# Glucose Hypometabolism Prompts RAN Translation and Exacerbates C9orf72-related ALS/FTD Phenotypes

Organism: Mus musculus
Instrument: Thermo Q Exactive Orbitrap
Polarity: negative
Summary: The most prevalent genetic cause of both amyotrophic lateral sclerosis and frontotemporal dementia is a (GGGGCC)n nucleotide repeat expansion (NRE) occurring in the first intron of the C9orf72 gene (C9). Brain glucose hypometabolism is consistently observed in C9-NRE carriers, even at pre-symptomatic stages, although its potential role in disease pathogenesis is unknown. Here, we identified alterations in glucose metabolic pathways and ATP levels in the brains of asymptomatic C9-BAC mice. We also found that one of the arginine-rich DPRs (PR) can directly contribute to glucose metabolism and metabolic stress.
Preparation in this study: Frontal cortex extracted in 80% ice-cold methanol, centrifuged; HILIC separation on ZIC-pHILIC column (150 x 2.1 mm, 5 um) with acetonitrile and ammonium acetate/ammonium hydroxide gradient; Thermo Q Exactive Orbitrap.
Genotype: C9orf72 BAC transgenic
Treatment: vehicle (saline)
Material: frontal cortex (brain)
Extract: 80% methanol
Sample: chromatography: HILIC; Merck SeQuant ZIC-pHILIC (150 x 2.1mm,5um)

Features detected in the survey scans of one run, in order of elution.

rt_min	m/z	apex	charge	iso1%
2.92	810.234	2.2e4	1	52
2.92	514.347	2.2e4	-	-
2.94	172.830	2.6e5	1	10
2.94	176.826	3.4e4	-	-
2.94	188.038	3.4e4	-	-
2.94	171.834	2.6e4	-	-
2.94	149.944	2.0e4	-	-
2.96	119.030	2.9e4	-	-
2.98	128.030	2.4e4	-	-
3.00	114.936	9.7e4	-	-
3.00	199.061	7.2e4	-	-
3.00	127.003	5.6e4	-	-
3.00	125.900	3.1e4	-	-
3.00	531.283	2.2e4	-	-
3.02	155.071	7.6e4	-	-
3.02	241.084	2.2e4	-	-
3.05	185.027	2.3e5	1	9
3.05	264.091	3.4e4	-	-
3.09	207.012	3.4e4	-	-
3.11	114.936	9.2e4	-	-
3.13	116.035	2.2e5	-	-
3.13	299.006	2.6e4	-	-
3.13	128.030	2.4e4	-	-
3.15	211.010	8.8e4	-	-
3.20	112.978	1.3e5	-	-
3.20	125.900	5.2e4	-	-
3.20	356.103	4.4e4	-	-
3.20	165.055	4.0e4	-	-
3.20	119.030	3.1e4	-	-
3.20	146.966	2.2e4	-	-
3.20	119.069	2.0e4	-	-
3.22	113.019	2.5e5	-	-
3.22	101.002	3.0e4	-	-
3.22	218.006	2.6e4	-	-
3.24	514.255	4.6e4	-	-
3.24	183.066	2.7e4	-	-
3.28	182.045	1.6e5	-	-
3.28	201.918	3.3e4	-	-
3.28	650.260	3.3e4	-	-
3.28	170.944	3.0e4	-	-
3.28	264.934	2.8e4	-	-
3.28	234.981	2.6e4	-	-
3.30	152.978	9.6e4	-	-
3.30	197.963	7.0e4	-	-
3.30	122.022	6.2e4	-	-
3.30	210.962	2.4e4	-	-
3.32	213.964	3.7e4	-	-
3.34	112.993	1.8e5	-	-
3.34	175.989	4.4e4	-	-
3.34	195.855	3.2e4	-	-
3.34	144.975	2.7e4	-	-
3.36	112.974	8.6e4	-	-
3.36	113.115	8.0e4	-	-
3.36	112.995	7.6e4	-	-
3.36	285.031	5.5e4	-	-
3.36	172.991	3.8e4	-	-
3.36	163.003	3.2e4	-	-
3.38	226.973	3.6e4	-	-
3.38	95.980	2.3e4	-	-
3.40	227.201	3.6e4	-	-
3.40	136.891	3.2e4	-	-
3.40	143.046	2.3e4	-	-
3.40	123.045	2.0e4	-	-
3.42	355.076	2.0e4	-	-
3.44	132.868	3.2e4	-	-
3.47	193.108	2.2e4	-	-
3.47	166.014	2.1e4	-	-
3.47	266.089	2.0e4	-	-
3.49	181.062	8.5e4	-	-
3.49	151.026	2.0e4	-	-
3.51	114.990	2.8e5	-	-
3.51	118.904	2.5e5	-	-
3.51	354.105	6.7e4	-	-
3.51	287.002	5.7e4	-	-
3.51	118.969	3.5e4	-	-
3.51	258.921	3.1e4	-	-
3.51	176.035	2.5e4	-	-
3.51	193.050	2.4e4	-	-
3.53	116.907	2.4e5	-	-
3.53	241.083	1.4e5	1	11
3.53	204.970	5.0e4	-	-
3.53	222.897	3.2e4	-	-
3.53	271.057	2.5e4	-	-
3.53	121.004	2.3e4	-	-
3.53	302.107	2.0e4	-	-
3.55	160.897	1.2e5	-	-
3.55	120.901	8.5e4	-	-
3.55	277.059	4.8e4	-	-
3.55	224.894	3.0e4	-	-
3.55	304.078	2.6e4	-	-
3.57	162.894	1.1e5	-	-
3.57	164.891	3.5e4	-	-
3.57	119.068	2.2e4	-	-
3.59	114.990	1.6e5	-	-
3.61	199.007	3.0e4	-	-
3.61	163.015	2.2e4	-	-
3.64	301.104	1.1e5	-	-
3.64	125.900	3.3e4	-	-
3.64	148.040	2.1e4	-	-
3.70	128.040	2.0e4	-	-
